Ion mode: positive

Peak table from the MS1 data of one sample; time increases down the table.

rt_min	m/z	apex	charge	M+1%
1.18	721.056	3.0e1	-	-
1.21	287.974	3.4e1	-	-
1.23	335.006	4.1e1	-	-
1.23	256.086	3.7e1	-	-
1.23	706.089	3.5e1	-	-
1.23	360.044	5.0e1	-	-
1.23	663.088	4.6e1	-	-
1.24	124.040	4.5e1	-	-
1.25	141.960	1.0e2	-	-
1.27	158.961	3.5e1	-	-
1.29	182.032	5.8e1	-	-
1.30	219.099	6.4e1	-	-
1.30	652.037	4.6e1	-	-
1.30	515.075	4.4e1	-	-
1.30	162.077	4.2e1	-	-
1.30	784.210	4.1e1	-	-
1.31	115.040	4.8e1	-	-
1.31	302.130	3.8e1	-	-
1.31	281.091	3.2e1	-	-
1.32	663.087	5.1e1	-	-
1.32	974.226	3.4e1	1	53
1.33	397.995	6.0e1	-	-
1.33	287.969	5.8e1	-	-
1.34	319.048	5.6e1	-	-
1.34	287.973	4.4e1	-	-
1.35	693.042	6.2e1	-	-
1.36	113.965	5.5e1	-	-
1.37	810.962	4.2e1	1	41
1.37	412.956	3.1e1	-	-
1.38	413.966	6.5e1	-	-
1.38	663.079	4.6e1	1	49
1.39	158.965	5.0e1	-	-
1.40	620.007	3.1e1	-	-
1.40	415.962	4.5e1	-	-
1.41	706.089	4.9e1	-	-
1.43	816.186	4.3e1	-	-
1.45	150.060	1.2e2	1	13
1.45	133.034	8.0e1	-	-
1.45	478.031	3.6e1	-	-
1.45	723.057	3.2e1	1	34
1.46	308.596	4.4e1	-	-
1.46	346.057	3.2e1	-	-
1.47	162.024	1.0e2	-	-
1.47	308.520	7.7e1	-	-
1.47	1079.085	4.7e1	-	-
1.47	130.969	3.3e1	-	-
1.48	340.084	9.1e1	1	23
1.48	721.055	8.6e1	-	-
1.48	1080.091	8.0e1	1	67
1.50	667.134	6.6e1	1	49
1.51	454.985	3.3e1	-	-
1.52	664.115	1.1e2	-	-
1.52	1023.161	1.0e2	-	-
1.53	1023.148	1.1e2	-	-
1.53	335.001	4.3e1	-	-
1.53	542.065	3.2e1	-	-
1.54	665.099	4.8e1	-	-
1.54	415.960	4.1e1	-	-
1.55	692.029	6.9e1	-	-
1.55	336.009	3.4e1	-	-
1.58	320.038	6.0e1	-	-
1.58	302.070	4.8e1	-	-
1.58	450.024	4.1e1	-	-
1.59	678.079	5.6e1	-	-
1.59	451.030	4.1e1	-	-
1.60	695.038	5.9e1	-	-
1.60	319.048	5.5e1	-	-
1.60	1022.121	5.0e1	-	-
1.61	119.037	1.1e2	-	-
1.61	663.081	1.0e2	-	-
1.61	397.996	8.3e1	-	-
1.61	567.053	4.5e1	1	45
1.61	809.065	3.5e1	-	-
1.62	120.030	9.0e1	-	-
1.62	757.031	5.2e1	-	-
1.62	889.028	4.8e1	-	-
1.62	1168.105	3.1e1	-	-
1.62	1078.111	3.1e1	-	-
1.62	1102.080	7.1e1	-	-
1.62	998.156	5.8e1	-	-
1.63	661.103	5.8e1	1	30
1.63	1051.079	4.2e1	-	-
1.63	1056.099	4.1e1	-	-
1.63	145.052	3.9e1	-	-
1.63	262.074	3.2e1	-	-
1.64	692.035	7.1e1	-	-
1.64	972.196	3.7e1	-	-
1.65	889.013	5.0e1	-	-
1.67	625.999	3.9e1	-	-
1.67	412.962	3.7e1	-	-
1.67	810.943	3.4e1	-	-
1.68	304.046	8.8e1	-	-
1.68	415.964	4.5e1	-	-
1.68	454.992	3.7e1	-	-
1.69	336.004	3.4e1	-	-
1.69	454.987	3.4e1	-	-
1.70	335.004	3.9e1	-	-
1.71	130.050	8.8e1	-	-
1.71	304.043	6.7e1	-	-
1.72	211.965	5.2e1	-	-
1.73	228.968	4.8e1	-	-
1.75	502.115	4.4e1	-	-
1.75	130.969	3.5e1	-	-
1.77	143.961	3.5e1	-	-
1.78	308.095	4.4e1	-	-
1.81	270.100	6.2e1	-	-
1.81	124.040	3.8e1	-	-
1.81	292.022	3.2e1	-	-
1.83	173.141	1.1e2	-	-
1.84	408.106	4.2e1	-	-
1.87	482.113	7.2e1	-	-
1.89	355.074	1.2e2	-	-
1.89	312.129	9.0e1	-	-
1.89	538.130	5.9e1	-	-
1.89	298.566	5.4e1	-	-
1.89	136.076	1.2e2	-	-
1.89	147.046	4.8e1	-	-
1.89	123.045	4.6e1	-	-
1.89	485.115	4.3e1	-	-
1.89	101.024	3.6e1	-	-
1.89	275.563	3.5e1	-	-
1.90	320.094	5.8e1	-	-
1.90	113.024	5.1e1	-	-
1.92	170.045	7.3e1	-	-
1.92	241.155	4.8e1	-	-
1.95	414.161	4.9e1	-	-
1.95	241.152	4.2e1	-	-
1.96	186.958	5.0e1	-	-
1.97	265.089	5.2e1	-	-
2.00	241.158	3.7e1	-	-
2.00	122.073	5.5e1	-	-
2.01	138.092	8.8e1	1	9
2.01	613.181	3.5e1	-	-
2.02	412.163	7.5e1	1	20
2.03	307.084	5.4e1	-	-
2.03	143.034	3.7e1	-	-
2.04	148.054	4.6e1	-	-
2.05	164.077	8.3e1	-	-
2.05	116.072	7.2e1	-	-
2.05	152.058	6.4e1	-	-
2.05	180.070	3.9e1	-	-
2.05	137.064	3.2e1	-	-
2.05	133.106	4.9e1	1	10
2.06	392.115	5.1e1	-	-
2.09	102.128	3.1e1	-	-
2.12	130.009	3.7e1	-	-
2.17	229.156	6.4e1	-	-
2.17	186.957	5.5e1	-	-
2.19	124.040	8.2e1	-	-
2.19	342.138	7.1e1	-	-
2.20	291.084	3.2e1	-	-
2.24	303.086	3.6e1	-	-
2.25	319.048	3.8e1	-	-
2.25	229.106	3.1e1	-	-
2.26	132.049	7.1e1	-	-
2.26	348.023	3.7e1	-	-
2.27	347.013	5.0e1	-	-
2.27	303.090	3.7e1	-	-
2.30	356.021	5.1e1	-	-
2.32	534.140	4.4e1	1	21
2.37	146.062	9.2e1	-	-
2.40	191.035	4.8e1	-	-
2.41	163.042	3.8e1	-	-
2.42	508.146	6.1e1	-	-
2.42	568.180	3.1e1	-	-
2.43	211.081	1.1e2	-	-
2.44	130.968	8.2e1	-	-
2.45	329.051	5.2e1	-	-
2.46	247.133	7.1e1	-	-
2.46	138.057	6.7e1	-	-
2.47	130.009	3.8e1	-	-
2.47	111.979	3.4e1	-	-
2.53	342.006	6.1e1	-	-
2.53	109.029	4.9e1	-	-
2.54	432.003	1.2e2	-	-
2.54	460.958	5.7e1	-	-
2.55	118.033	1.1e2	-	-
2.55	166.036	1.1e2	-	-
2.55	148.026	1.0e2	-	-
2.55	463.963	7.5e1	-	-
2.55	240.050	1.0e2	-	-
2.56	454.170	1.2e2	-	-
2.57	131.051	6.4e1	-	-
2.57	178.051	5.5e1	-	-
2.57	103.054	3.8e1	-	-
2.60	130.011	4.1e1	-	-
2.63	102.014	4.3e1	-	-
2.64	358.090	7.2e1	-	-
2.65	687.090	9.6e1	-	-
2.65	341.043	6.2e1	-	-
2.65	657.129	6.0e1	-	-
2.65	1003.172	5.5e1	-	-
2.65	412.031	5.5e1	-	-
2.66	137.024	7.6e1	-	-
2.66	195.125	4.4e1	-	-
2.66	342.120	4.0e1	-	-
2.67	162.058	3.2e1	-	-
2.74	182.049	3.1e1	-	-
2.75	282.978	8.1e1	-	-
2.76	415.117	3.2e1	-	-
2.82	574.100	4.4e1	-	-
2.82	299.053	5.7e1	-	-
2.82	315.022	3.7e1	-	-
2.83	188.112	8.9e1	-	-
2.83	314.015	4.9e1	-	-
2.83	453.060	3.2e1	-	-
2.87	112.963	3.0e1	-	-
2.88	158.004	1.0e2	-	-
2.96	186.958	6.8e1	-	-
3.01	310.158	4.5e1	2	32
3.03	239.149	6.3e1	-	-
3.04	154.987	3.1e1	-	-
3.06	298.098	1.1e2	-	-
3.06	111.020	4.4e1	-	-
3.07	186.959	7.6e1	-	-
3.09	128.953	7.5e1	1	11
3.09	154.991	3.1e1	-	-
3.11	130.968	9.7e1	-	-
3.15	117.089	3.9e1	-	-
3.19	130.008	4.9e1	-	-
3.19	111.980	3.1e1	-	-
3.22	102.015	4.2e1	-	-
3.25	146.061	3.4e1	-	-
3.25	209.091	3.1e1	-	-
3.26	154.991	3.5e1	-	-
3.26	177.053	3.8e1	-	-
3.26	195.064	3.6e1	-	-
3.27	365.123	4.5e1	-	-
3.28	163.077	9.9e1	-	-
3.29	307.171	5.3e1	-	-
3.31	111.020	4.4e1	-	-
3.35	942.183	9.5e1	-	-
3.35	996.113	6.7e1	-	-
3.35	185.124	6.6e1	-	-
3.35	753.083	6.5e1	-	-
3.35	623.180	6.2e1	-	-
3.35	897.134	5.4e1	-	-
3.35	352.086	4.4e1	-	-
3.35	189.049	4.1e1	-	-
3.35	665.044	4.1e1	-	-
3.35	1040.147	3.8e1	-	-
3.36	871.097	1.1e2	1	47
3.36	467.071	1.0e2	1	42
3.36	449.067	9.3e1	-	-
3.36	950.057	8.2e1	1	65
3.36	203.132	8.1e1	-	-
3.36	239.050	7.4e1	-	-
3.36	204.126	5.0e1	-	-
3.36	367.099	4.8e1	-	-
3.36	351.097	4.4e1	-	-
3.36	735.207	4.2e1	-	-
3.36	234.102	3.8e1	-	-
3.36	138.128	3.6e1	-	-
3.36	501.987	3.5e1	-	-
3.36	391.092	3.2e1	-	-
3.37	368.106	7.7e1	-	-
3.37	401.102	6.2e1	-	-
3.37	352.091	3.8e1	-	-
3.37	393.069	7.4e1	1	34
3.37	259.125	5.9e1	-	-
3.42	102.016	3.2e1	-	-
3.42	354.006	6.6e1	-	-
3.42	439.133	3.9e1	-	-
3.43	440.039	1.0e2	-	-
3.43	193.086	5.9e1	-	-
3.44	161.059	3.6e1	-	-
3.44	182.974	3.2e1	-	-
3.45	186.961	6.0e1	-	-
3.46	154.992	3.2e1	-	-
3.49	448.175	4.1e1	-	-
3.49	484.074	3.4e1	-	-
3.52	307.177	3.1e1	-	-
3.53	186.958	6.9e1	-	-
3.53	369.119	4.8e1	-	-
3.53	130.008	4.7e1	-	-
3.53	457.110	3.1e1	-	-
3.54	408.016	3.7e1	-	-
3.55	355.103	9.0e1	-	-
3.55	408.011	5.1e1	-	-
3.55	611.163	3.7e1	-	-
3.55	303.989	3.3e1	-	-
3.55	207.064	3.0e1	-	-
3.59	102.014	3.9e1	-	-
3.59	111.983	3.2e1	-	-
3.59	327.198	3.2e1	-	-
3.64	130.010	5.3e1	-	-
3.66	141.960	9.0e1	1	11
3.69	369.117	1.0e2	-	-
3.70	130.160	3.2e1	-	-
3.70	158.004	1.1e2	-	-
3.71	111.020	5.1e1	-	-
3.73	649.091	7.6e1	-	-
3.73	836.178	4.6e1	1	47
3.74	648.083	7.4e1	-	-
3.74	597.174	6.5e1	-	-
3.74	835.175	4.2e1	-	-
3.75	440.149	1.1e2	1	25
3.75	400.005	3.4e1	-	-
3.78	186.960	7.5e1	-	-
3.78	516.182	6.6e1	-	-
3.81	182.973	4.2e1	-	-
3.82	482.053	4.6e1	-	-
3.83	369.116	1.2e2	-	-
3.83	207.481	1.2e2	-	-
3.83	993.262	1.2e2	-	-
3.83	608.645	1.1e2	2	100
3.83	378.025	1.0e2	-	-
3.83	602.094	1.0e2	-	-
3.83	418.173	9.0e1	-	-
3.83	1186.333	8.3e1	2	107
3.83	599.158	6.9e1	-	-
3.83	674.129	5.4e1	-	-
3.83	1060.256	5.4e1	-	-
3.83	799.705	5.3e1	-	-
3.83	145.051	5.0e1	-	-
3.83	1213.303	4.6e1	-	-
3.83	573.142	4.5e1	-	-
3.83	448.050	4.4e1	-	-
3.83	739.211	4.4e1	-	-
3.83	426.095	4.3e1	-	-
3.83	793.235	4.2e1	-	-
3.83	812.209	3.9e1	-	-
3.83	669.117	3.2e1	-	-
3.84	993.778	1.2e2	-	-
3.84	611.180	9.5e1	-	-
3.84	415.085	6.9e1	-	-
3.84	373.118	6.7e1	-	-
3.84	233.087	4.3e1	-	-
3.84	449.055	3.0e1	-	-
3.86	174.970	6.3e1	-	-
3.87	919.121	1.2e2	-	-
3.87	595.165	9.0e1	-	-
3.87	219.065	3.2e1	-	-
3.88	269.058	4.2e1	-	-
3.89	319.140	5.6e1	-	-
3.90	757.222	3.4e1	-	-
3.90	380.105	3.1e1	-	-
3.91	408.092	5.6e1	-	-
3.92	377.159	5.3e1	-	-
3.92	452.117	4.9e1	-	-
3.92	102.012	3.8e1	-	-
3.96	186.959	7.3e1	-	-
3.97	449.117	5.6e1	-	-
3.97	798.242	3.3e1	-	-
3.97	635.155	1.2e2	1	39
3.97	175.041	7.6e1	-	-
3.97	373.116	4.4e1	-	-
3.97	378.022	3.9e1	-	-
3.98	626.213	4.4e1	-	-
3.98	573.141	3.3e1	-	-
3.99	341.140	3.6e1	-	-
4.01	538.193	7.5e1	-	-
4.01	1257.369	6.1e1	1	68
4.01	225.151	4.7e1	-	-
4.01	111.978	3.3e1	-	-
4.02	209.155	4.5e1	-	-
4.02	149.097	3.8e1	-	-
4.02	443.132	3.2e1	-	-
4.03	355.116	5.0e1	-	-
4.06	379.099	7.0e1	-	-
4.08	492.153	5.6e1	-	-
4.09	237.076	3.6e1	-	-
4.10	757.222	7.5e1	1	58
4.10	102.014	4.4e1	-	-
4.10	111.983	3.9e1	-	-
4.16	698.631	6.5e1	2	77
4.16	1347.364	4.4e1	-	-
4.16	1375.381	3.0e1	1	70
4.17	128.952	8.4e1	-	-
4.17	354.116	4.1e1	-	-
4.17	1181.306	4.1e1	1	53
4.17	699.631	3.5e1	2	77
4.19	353.171	1.1e2	-	-
4.19	193.051	4.1e1	-	-
4.19	1373.370	3.0e1	-	-
4.21	154.990	4.0e1	-	-
4.22	484.186	3.6e1	-	-
4.25	648.084	9.5e1	-	-
4.25	487.030	3.3e1	-	-
4.26	648.075	7.1e1	-	-
4.27	231.052	7.1e1	-	-
4.27	376.042	4.4e1	-	-
4.27	700.147	4.2e1	-	-
4.28	127.041	7.7e1	-	-
4.28	111.981	3.7e1	-	-
4.28	345.114	3.4e1	-	-
4.29	418.071	3.2e1	-	-
4.30	449.106	8.7e1	-	-
4.31	519.199	3.4e1	-	-
4.32	625.180	1.2e2	1	24
4.34	237.191	7.5e1	-	-
4.36	741.234	5.2e1	-	-
4.36	575.173	3.5e1	-	-
4.37	189.128	5.1e1	-	-
4.37	351.179	3.5e1	-	-
4.39	369.193	4.9e1	-	-
4.40	154.992	4.4e1	-	-
4.41	130.009	6.6e1	-	-
4.42	512.207	5.7e1	1	45
4.45	240.070	8.6e1	-	-
